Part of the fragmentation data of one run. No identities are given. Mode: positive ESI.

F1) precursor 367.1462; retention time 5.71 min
200.998, 53
224.143, 50
225.152, 98
226.173, 50
241.144, 110
243.162, 274
259.156, 145
260.167, 46
261.174, 276
262.172, 83
269.179, 86
279.184, 79
287.191, 548
288.191, 80
303.187, 53
305.199, 302
306.199, 52
323.214, 61
349.132, 133
350.143, 56
351.249, 68
367.146, 999

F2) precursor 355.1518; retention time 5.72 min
107.052, 28
142.936, 25
146.101, 9
221.163, 22
253.212, 28
254.214, 25
297.242, 18
298.169, 26
339.231, 22
353.254, 24
355.152, 999

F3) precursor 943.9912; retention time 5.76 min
83.048, 80
197.096, 101
231.234, 75
253.099, 65
311.108, 69
321.202, 66
343.222, 88
352.090, 107
355.148, 103
363.140, 78
383.215, 75
399.232, 72
445.206, 63
580.358, 96
587.366, 63
767.423, 65
778.837, 71
783.481, 63
832.977, 64
864.428, 69
885.784, 66
943.986, 999

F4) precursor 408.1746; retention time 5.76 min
99.087, 129
101.060, 112
160.088, 140
236.905, 116
241.142, 148
243.159, 300
261.172, 126
269.170, 113
277.165, 122
279.185, 234
287.190, 395
302.154, 153
303.160, 384
321.160, 121
349.130, 113
367.149, 999
368.150, 336
385.152, 815
386.160, 257
387.151, 123
405.904, 154
406.255, 132

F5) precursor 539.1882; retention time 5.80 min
103.076, 75
125.097, 86
131.108, 82
135.081, 103
209.125, 83
250.912, 85
267.152, 104
276.237, 69
277.847, 90
289.218, 94
295.218, 90
324.270, 71
439.765, 90
458.255, 70
479.273, 73
507.499, 206
516.310, 97
521.358, 98
535.958, 80
536.968, 81
537.391, 74
539.187, 999

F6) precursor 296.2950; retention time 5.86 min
100.080, 29
259.163, 58
259.198, 70
261.218, 178
277.227, 67
296.294, 999

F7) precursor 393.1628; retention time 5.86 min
167.033, 329
226.159, 200
228.157, 170
243.160, 335
247.120, 106
261.174, 274
271.185, 144
279.189, 153
287.189, 370
288.195, 204
297.245, 999
305.208, 170
306.205, 120
313.208, 403
331.211, 496
332.226, 156
345.001, 102
350.225, 110
377.199, 233
381.030, 120
382.201, 121
391.238, 124

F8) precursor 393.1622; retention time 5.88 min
113.021, 71
149.027, 89
225.162, 77
241.150, 130
243.165, 77
257.141, 105
259.157, 241
260.167, 118
261.174, 88
287.188, 194
295.220, 76
297.241, 999
298.255, 109
309.200, 79
313.206, 312
322.218, 100
331.214, 419
332.215, 134
368.185, 88
377.193, 299
391.252, 101
393.162, 342

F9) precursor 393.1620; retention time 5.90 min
149.024, 113
177.088, 98
199.065, 235
225.148, 118
241.148, 311
243.166, 204
261.171, 253
280.182, 106
297.156, 127
297.206, 141
297.243, 999
298.241, 106
305.197, 223
313.208, 152
331.217, 445
332.219, 140
333.248, 147
349.234, 196
375.217, 106
377.186, 162
385.806, 98
393.162, 178

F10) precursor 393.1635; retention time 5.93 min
95.086, 153
122.028, 256
135.127, 158
150.033, 136
187.122, 176
217.122, 181
243.156, 158
259.162, 170
261.183, 173
273.259, 188
278.175, 268
297.195, 139
297.242, 999
313.214, 249
331.215, 558
332.219, 198
333.236, 134
337.140, 139
349.222, 215
377.199, 489
378.267, 132
382.101, 153

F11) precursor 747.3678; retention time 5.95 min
117.092, 68
287.185, 95
297.243, 150
313.197, 118
331.223, 116
335.158, 89
353.164, 64
377.194, 191
393.164, 64
394.159, 192
399.173, 78
400.195, 128
411.174, 431
443.207, 75
538.372, 65
651.455, 115
667.413, 999
668.417, 244
669.417, 132
670.398, 65
744.500, 115
745.417, 90

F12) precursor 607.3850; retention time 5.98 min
89.062, 106
103.079, 133
131.105, 201
165.092, 105
167.104, 100
205.143, 156
218.097, 110
261.142, 110
329.119, 111
331.212, 154
417.248, 189
437.190, 250
445.284, 133
455.199, 202
521.326, 106
591.373, 112
593.419, 113
600.320, 103
604.911, 217
605.356, 126
605.409, 112
607.381, 999

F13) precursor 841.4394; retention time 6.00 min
341.268, 389
342.268, 68
421.219, 43
422.219, 36
423.219, 27
439.179, 27
443.205, 999
444.208, 200
445.205, 72
457.203, 21
759.458, 24
761.480, 281
762.486, 141
763.481, 36

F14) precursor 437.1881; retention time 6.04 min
223.139, 34
225.152, 83
241.148, 58
242.150, 30
243.166, 187
259.157, 47
260.161, 27
261.175, 149
279.178, 47
287.190, 140
305.201, 82
313.208, 41
331.217, 190
332.219, 45
341.266, 316
342.275, 27
349.228, 62
357.237, 121
358.245, 33
375.243, 384
421.221, 129
437.188, 999

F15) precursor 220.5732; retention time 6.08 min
93.067, 134
103.055, 100
105.034, 870
160.992, 70
163.076, 78
164.084, 90
180.004, 115
184.006, 83
188.000, 77
191.002, 55
197.014, 290
198.017, 83
200.980, 90
209.063, 163
210.071, 107
210.248, 33
211.810, 36
215.021, 999
216.027, 58
216.230, 21
218.065, 186

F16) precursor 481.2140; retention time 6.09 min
223.139, 21
225.151, 48
226.156, 15
241.145, 30
243.163, 57
259.158, 16
261.174, 64
269.177, 38
287.191, 74
305.197, 25
313.206, 27
331.214, 79
349.227, 22
375.242, 94
376.247, 15
385.298, 17
399.243, 18
401.259, 107
402.263, 28
419.269, 166
420.269, 37
481.215, 999

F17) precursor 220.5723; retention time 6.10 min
105.035, 999
106.036, 142
160.998, 92
163.071, 140
172.111, 32
184.005, 58
197.012, 331
209.053, 184
212.219, 168
215.027, 458

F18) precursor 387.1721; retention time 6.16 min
136.926, 141
151.138, 107
172.950, 143
190.952, 247
192.948, 169
208.964, 132
218.123, 101
235.142, 76
267.233, 100
305.194, 108
308.128, 114
315.164, 82
333.135, 183
342.859, 80
351.164, 82
369.122, 90
369.158, 996
369.407, 85
370.156, 268
379.447, 86
385.285, 110
387.172, 999

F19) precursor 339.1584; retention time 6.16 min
95.090, 121
142.938, 137
178.097, 77
221.103, 141
321.198, 81
337.106, 64
339.158, 999

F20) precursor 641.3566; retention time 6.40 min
103.074, 56
130.095, 53
149.097, 64
172.060, 70
195.103, 52
207.104, 49
261.206, 59
270.243, 48
308.255, 50
364.876, 62
425.173, 71
451.231, 64
454.277, 54
525.877, 60
540.434, 64
561.275, 77
561.395, 999
561.478, 50
562.404, 385
563.407, 165
613.741, 62
639.408, 269

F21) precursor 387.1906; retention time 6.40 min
90.055, 293
163.016, 246
177.109, 172
185.085, 195
209.113, 202
240.248, 216
272.149, 202
275.154, 170
296.250, 132
304.189, 170
309.130, 195
328.113, 153
329.198, 188
336.735, 253
345.071, 179
369.119, 139
369.162, 163
369.225, 262
385.194, 160
385.227, 130
385.291, 999
387.190, 534

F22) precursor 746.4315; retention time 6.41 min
207.054, 31
233.073, 38
251.082, 22
621.389, 30
631.429, 27
649.448, 999
650.453, 333
651.459, 101
652.460, 34
665.412, 30

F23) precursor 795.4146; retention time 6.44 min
193.133, 17
303.171, 14
354.242, 17
368.250, 14
405.161, 15
541.969, 16
608.534, 14
631.450, 17
675.465, 67
676.481, 37
693.480, 14
694.473, 44
695.471, 52
695.507, 21
715.520, 41
748.622, 14
748.809, 14
749.018, 14
791.401, 19
792.483, 14
793.427, 29
795.413, 999

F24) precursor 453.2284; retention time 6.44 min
123.118, 99
131.085, 87
209.051, 91
240.149, 95
243.116, 98
297.888, 83
309.137, 144
323.047, 84
330.379, 112
345.223, 88
351.205, 100
356.197, 87
379.241, 95
402.256, 220
402.762, 164
422.280, 144
425.742, 81
436.175, 81
450.731, 136
451.206, 100
451.299, 97
453.229, 999

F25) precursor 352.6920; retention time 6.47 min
125.060, 206
173.006, 251
185.022, 279
207.032, 184
231.054, 154
236.879, 246
238.130, 218
240.096, 198
245.066, 896
263.036, 151
263.086, 999
263.119, 198
263.204, 201
280.853, 179
281.090, 340
293.211, 234
296.871, 162
316.891, 193
321.682, 218
333.191, 193
343.191, 232
352.690, 290

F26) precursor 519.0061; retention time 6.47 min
89.055, 139
133.087, 204
169.124, 129
177.110, 268
193.995, 143
218.934, 160
259.154, 143
333.194, 145
359.361, 152
374.236, 146
383.685, 139
395.485, 133
435.191, 130
443.779, 149
452.022, 176
453.271, 135
498.494, 341
507.498, 999
508.006, 257
516.360, 161
517.343, 245
517.392, 291

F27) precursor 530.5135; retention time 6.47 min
133.082, 683
177.114, 801
187.148, 328
203.087, 454
226.156, 404
227.134, 419
259.133, 358
285.126, 366
301.269, 381
367.174, 339
386.975, 339
423.519, 336
431.293, 355
473.309, 332
505.802, 416
507.499, 999
512.012, 492
513.523, 316
517.513, 343
525.291, 328
527.061, 484
527.250, 618

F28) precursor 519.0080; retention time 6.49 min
85.100, 151
101.060, 228
134.090, 143
177.119, 231
188.092, 130
195.122, 137
233.068, 140
311.251, 164
313.150, 188
359.214, 171
435.234, 138
450.260, 138
487.296, 137
490.294, 145
498.494, 277
502.325, 140
507.494, 308
507.990, 162
516.495, 138
516.862, 127
517.312, 198
517.371, 999

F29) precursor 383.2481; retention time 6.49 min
85.103, 999
117.089, 628
175.138, 734
216.888, 462
227.235, 598
229.243, 530
237.006, 704
247.088, 817
285.277, 371
296.285, 386
303.287, 878
304.292, 318
321.129, 575
325.184, 553
337.102, 507
361.274, 613
365.223, 485
368.850, 817
369.056, 530
373.211, 643
374.071, 621
381.269, 878

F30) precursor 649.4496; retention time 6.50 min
89.061, 51
117.093, 51
225.057, 42
228.136, 63
255.222, 48
275.196, 44
317.198, 60
338.154, 44
346.269, 66
355.161, 41
369.184, 54
369.972, 55
413.184, 45
413.812, 46
439.204, 122
456.267, 45
484.096, 46
534.622, 46
646.452, 45
647.342, 47
647.399, 70
649.448, 999

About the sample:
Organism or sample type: Homo sapiens
Instrument: maXis
Study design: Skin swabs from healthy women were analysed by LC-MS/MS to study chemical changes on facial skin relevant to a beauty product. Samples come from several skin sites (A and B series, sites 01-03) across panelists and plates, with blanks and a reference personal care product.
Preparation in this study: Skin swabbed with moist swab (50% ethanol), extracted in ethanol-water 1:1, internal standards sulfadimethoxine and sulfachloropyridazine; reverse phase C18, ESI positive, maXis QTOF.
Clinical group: healthy
Material: facial skin swab
Extract: ethanol-water 1:1
Method: C18 reverse phase, ESI positive, maXis
Title: Shiseido skin samples
MassIVE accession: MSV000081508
